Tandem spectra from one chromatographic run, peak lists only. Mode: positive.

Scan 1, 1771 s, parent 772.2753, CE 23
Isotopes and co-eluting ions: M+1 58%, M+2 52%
130.077 -- 86, 239.095 -- 100, 642.411 -- 87, 744.164 -- 82

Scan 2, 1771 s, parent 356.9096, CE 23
56.893 -- 88, 103.952 -- 88, 175.105 -- 100, 350.352 -- 80

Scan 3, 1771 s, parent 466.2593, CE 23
57.995 -- 89, 141.063 -- 89, 167.217 -- 87, 246.044 -- 89, 268.946 -- 100

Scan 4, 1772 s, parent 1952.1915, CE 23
154.271 -- 77, 159.986 -- 78, 183.970 -- 87, 188.146 -- 77, 224.099 -- 77, 236.375 -- 82, 243.659 -- 100, 259.814 -- 80, 380.725 -- 84, 465.115 -- 80, 552.475 -- 83, 699.098 -- 84

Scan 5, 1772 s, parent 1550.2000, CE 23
164.181 -- 54, 178.962 -- 64, 202.089 -- 100, 270.747 -- 54, 395.028 -- 55, 441.670 -- 59, 460.382 -- 60, 551.276 -- 54, 591.628 -- 53, 792.140 -- 56, 957.771 -- 60, 1117.401 -- 59, 1175.791 -- 62, 1231.909 -- 68

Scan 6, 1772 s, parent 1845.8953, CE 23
1295.565 -- 100

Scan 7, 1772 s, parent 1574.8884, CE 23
182.175 -- 57, 192.330 -- 58, 192.660 -- 55, 202.089 -- 100, 247.126 -- 56, 534.822 -- 53, 714.316 -- 65, 779.627 -- 60, 787.085 -- 64, 1426.705 -- 69, 1554.088 -- 63

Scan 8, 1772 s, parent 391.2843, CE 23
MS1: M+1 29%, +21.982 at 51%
84.077 -- 94, 88.912 -- 78, 93.103 -- 73, 125.858 -- 89, 133.108 -- 84, 164.185 -- 79, 349.255 -- 100

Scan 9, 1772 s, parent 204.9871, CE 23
57.007 -- 9, 70.897 -- 8, 74.072 -- 9, 82.959 -- 10, 83.066 -- 8, 88.978 -- 11, 101.948 -- 9, 121.921 -- 9, 195.026 -- 9, 204.987 -- 100

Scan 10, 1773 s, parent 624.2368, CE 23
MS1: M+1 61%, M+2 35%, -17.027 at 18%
102.905 -- 83, 129.863 -- 81, 399.169 -- 86, 431.222 -- 100, 450.129 -- 85, 454.392 -- 82

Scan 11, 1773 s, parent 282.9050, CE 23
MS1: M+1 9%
88.978 -- 79, 90.051 -- 56, 195.819 -- 67, 202.066 -- 100

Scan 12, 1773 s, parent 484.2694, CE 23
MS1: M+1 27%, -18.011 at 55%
136.913 -- 70, 143.027 -- 74, 148.177 -- 73, 305.686 -- 76, 484.274 -- 100

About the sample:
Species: Homo sapiens
Acquired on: Thermo Orbitrap Exploris 240
Study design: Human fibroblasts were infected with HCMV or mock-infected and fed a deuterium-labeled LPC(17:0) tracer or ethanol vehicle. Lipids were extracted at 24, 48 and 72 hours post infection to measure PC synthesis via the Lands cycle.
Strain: HFF-hTERT fibroblasts
Time: 72 hours post infection
Material: cultured fibroblast cells
Treatment: mock infection
Sample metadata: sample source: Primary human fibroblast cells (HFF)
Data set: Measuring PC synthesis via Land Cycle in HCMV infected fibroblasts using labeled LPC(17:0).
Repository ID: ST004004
